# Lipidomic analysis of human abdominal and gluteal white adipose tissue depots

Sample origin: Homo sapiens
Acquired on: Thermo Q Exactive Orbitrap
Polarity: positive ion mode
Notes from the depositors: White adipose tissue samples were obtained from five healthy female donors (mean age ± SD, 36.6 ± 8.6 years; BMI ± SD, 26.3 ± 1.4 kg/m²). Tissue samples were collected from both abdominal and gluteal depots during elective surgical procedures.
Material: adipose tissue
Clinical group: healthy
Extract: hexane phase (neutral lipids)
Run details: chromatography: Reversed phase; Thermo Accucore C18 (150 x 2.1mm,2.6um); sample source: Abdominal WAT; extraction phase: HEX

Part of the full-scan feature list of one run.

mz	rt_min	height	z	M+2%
369.352	10.38	1.5e6	1	-
518.458	10.38	9.3e5	1	-
473.400	10.38	8.4e5	1	-
357.147	10.38	7.7e5	1	-
371.163	10.38	6.4e5	1	-
531.442	10.38	6.0e5	1	-
672.543	10.38	3.6e5	1	-
580.495	10.38	3.3e5	-	-
343.132	10.38	3.1e5	-	-
904.832	10.38	2.9e5	1	26
385.179	10.38	2.7e5	-	-
585.451	10.38	1.7e5	-	-
686.557	10.38	1.3e5	-	-
736.610	10.38	1.2e5	-	-
950.803	10.38	1.2e5	-	-
901.806	10.38	1.1e5	-	-
477.097	10.38	1.1e5	-	-
442.126	10.38	1.1e5	-	-
415.106	10.38	1.1e5	-	-
556.531	10.38	9.9e4	-	-
365.278	10.38	9.9e4	-	-
414.431	10.38	9.7e4	-	-
881.759	10.38	9.4e4	-	-
491.113	10.38	9.2e4	-	-
398.174	10.38	8.6e4	-	-
429.123	10.38	8.5e4	-	-
546.464	10.38	8.5e4	-	-
495.382	10.38	8.2e4	-	-
825.774	10.38	7.9e4	-	-
354.895	10.38	7.9e4	-	-
456.141	10.38	7.8e4	-	-
836.735	10.38	7.8e4	-	-
464.895	10.38	7.5e4	-	-
453.862	10.38	7.4e4	-	-
313.097	10.38	6.8e4	-	-
453.166	10.38	6.2e4	-	-
480.842	10.38	6.1e4	-	-
698.594	10.38	5.9e4	-	-
780.636	10.42	4.0e5	1	-
662.501	10.42	2.6e5	-	-
524.505	10.42	2.3e5	-	-
546.488	10.42	1.7e5	-	-
528.499	10.42	1.3e5	-	-
642.532	10.42	1.2e5	-	-
847.759	10.42	9.4e4	-	-
383.331	10.42	8.9e4	-	-
411.120	10.42	8.2e4	-	-
668.547	10.42	7.7e4	-	-
265.217	10.42	6.5e4	-	-
337.235	10.42	6.4e4	-	-
479.263	10.42	6.2e4	-	-
916.797	10.42	5.9e4	-	-
616.460	10.42	5.2e4	-	-
554.515	10.47	2.7e5	-	-
533.455	10.47	2.1e5	-	-
536.504	10.47	1.7e5	-	-
890.781	10.47	1.5e5	1	-
562.484	10.47	1.0e5	-	-
862.750	10.47	9.7e4	-	-
624.848	10.47	9.4e4	-	-
422.882	10.47	8.7e4	-	-
514.376	10.47	8.4e4	-	-
696.578	10.47	7.6e4	-	-
443.833	10.47	6.7e4	-	-
412.854	10.47	6.6e4	-	-
955.757	10.47	6.6e4	-	-
774.253	10.51	1.1e6	-	-
561.450	10.51	9.1e5	-	-
577.444	10.51	7.7e5	1	-
556.494	10.51	6.6e5	1	-
776.252	10.51	5.8e5	-	-
600.521	10.51	2.0e5	-	-
368.883	10.51	1.7e5	-	-
511.473	10.51	1.3e5	-	-
754.620	10.51	1.2e5	-	-
634.877	10.51	1.2e5	-	-
342.869	10.51	6.8e4	-	-
685.374	10.56	4.3e5	-	-
383.316	10.56	2.0e5	-	-
436.872	10.56	1.3e5	-	-
255.232	10.56	9.4e4	-	-
476.309	10.56	8.9e4	-	-
495.835	10.56	8.4e4	-	-
371.327	10.56	7.5e4	-	-
736.543	10.61	1.5e6	1	-
607.392	10.61	1.4e6	1	-
731.491	10.61	1.3e6	1	-
745.491	10.61	8.6e5	1	-
721.507	10.61	8.1e5	-	-
706.494	10.61	6.8e5	-	-
770.414	10.61	4.8e5	1	-
780.533	10.61	4.6e5	-	-
743.392	10.61	4.1e5	-	-
648.427	10.61	3.7e5	-	-
563.467	10.61	3.1e5	-	-
686.498	10.61	2.7e5	-	-
300.896	10.61	2.6e5	-	-
670.410	10.61	2.4e5	-	-
668.620	10.61	2.2e5	-	-
792.605	10.61	1.7e5	-	-
557.413	10.61	1.3e5	-	-
571.462	10.61	1.3e5	-	-
483.843	10.61	1.1e5	-	-
663.501	10.65	1.2e6	-	-
753.424	10.65	1.2e6	1	-
680.559	10.65	6.9e5	-	-
821.410	10.65	4.7e5	1	-
708.576	10.65	3.5e5	-	-
750.522	10.65	2.4e5	-	-
1046.654	10.65	1.8e5	-	-
492.885	10.65	1.2e5	-	-
414.868	10.65	9.6e4	-	-
259.916	10.65	9.3e4	-	-
752.538	10.69	1.2e6	1	-
835.524	10.69	4.5e5	1	-
1075.712	10.69	4.2e5	1	32
685.486	10.69	3.6e5	-	-
317.886	10.69	1.2e5	-	-
454.866	10.69	9.1e4	-	-
253.180	10.69	8.7e4	-	-
532.883	10.69	7.0e4	-	-
547.473	10.74	6.4e5	-	-
495.220	10.74	2.7e5	-	-
722.502	10.74	2.5e5	-	-
290.867	10.74	1.5e5	-	-
424.203	10.74	1.2e5	-	-
564.499	10.79	7.9e5	1	-
255.160	10.79	8.1e4	-	-
893.800	10.79	7.0e4	-	-
582.510	10.83	1.1e6	1	-
608.526	10.83	7.6e5	1	-
587.466	10.83	6.7e5	1	-
613.481	10.83	4.5e5	-	-
614.484	10.83	3.9e5	-	-
533.455	10.83	1.7e5	-	-
629.456	10.83	1.5e5	-	-
513.420	10.83	7.6e4	-	-
346.881	10.83	6.3e4	-	-
447.383	10.83	6.0e4	-	-
358.854	10.92	9.7e4	-	-
268.199	10.92	6.6e4	-	-
550.219	10.97	3.6e5	-	-
551.219	10.97	2.1e5	-	-
518.458	10.97	8.4e4	-	-
452.235	10.97	7.0e4	-	-
505.892	10.97	5.9e4	-	-
552.431	10.97	5.9e4	-	-
1072.309	11.01	3.9e5	1	96
598.506	11.01	2.6e5	1	-
603.461	11.01	1.7e5	-	-
385.874	11.01	8.8e4	-	-
456.141	11.01	6.9e4	-	-
288.254	11.01	5.8e4	-	-
328.321	11.01	5.6e4	-	-
634.542	11.05	1.2e6	1	-
639.497	11.05	6.2e5	1	-
655.471	11.05	1.2e5	-	-
518.516	11.05	6.5e4	-	-
725.613	11.05	6.3e4	-	-
491.375	11.05	5.7e4	-	-
359.859	11.05	5.2e4	-	-
502.411	11.05	5.1e4	-	-
546.456	11.10	4.1e5	-	-
540.394	11.10	2.1e5	-	-
432.281	11.10	8.9e4	-	-
601.441	11.10	6.7e4	-	-
616.461	11.10	5.4e4	-	-
475.310	11.10	5.1e4	-	-
330.337	11.15	8.5e4	-	-
760.585	11.15	8.5e4	-	-
481.285	11.15	5.2e4	-	-
558.858	11.15	4.8e4	-	-
538.520	11.19	6.6e5	1	-
560.502	11.19	4.7e5	1	-
520.510	11.19	2.3e5	-	-
461.328	11.19	1.9e5	-	-
551.426	11.19	1.4e5	-	-
734.570	11.19	9.4e4	-	-
603.544	11.19	8.6e4	-	-
334.876	11.19	8.5e4	-	-
494.831	11.19	6.6e4	-	-
277.217	11.19	6.4e4	-	-
688.523	11.19	6.3e4	-	-
429.123	11.19	5.9e4	-	-
385.235	11.19	5.8e4	-	-
497.425	11.19	5.5e4	-	-
550.418	11.23	1.1e5	-	-
623.453	11.23	7.0e4	-	-
642.472	11.23	6.8e4	-	-
709.826	11.23	6.2e4	-	-
429.844	11.23	5.6e4	-	-
328.920	11.23	4.8e4	-	-
608.526	11.28	7.0e5	1	-
613.482	11.28	4.5e5	-	-
624.521	11.28	2.3e5	1	-
629.477	11.28	1.4e5	-	-
346.881	11.28	5.2e4	-	-
274.275	11.28	4.7e4	-	-
710.594	11.32	1.3e5	1	-
652.553	11.32	8.2e4	-	-
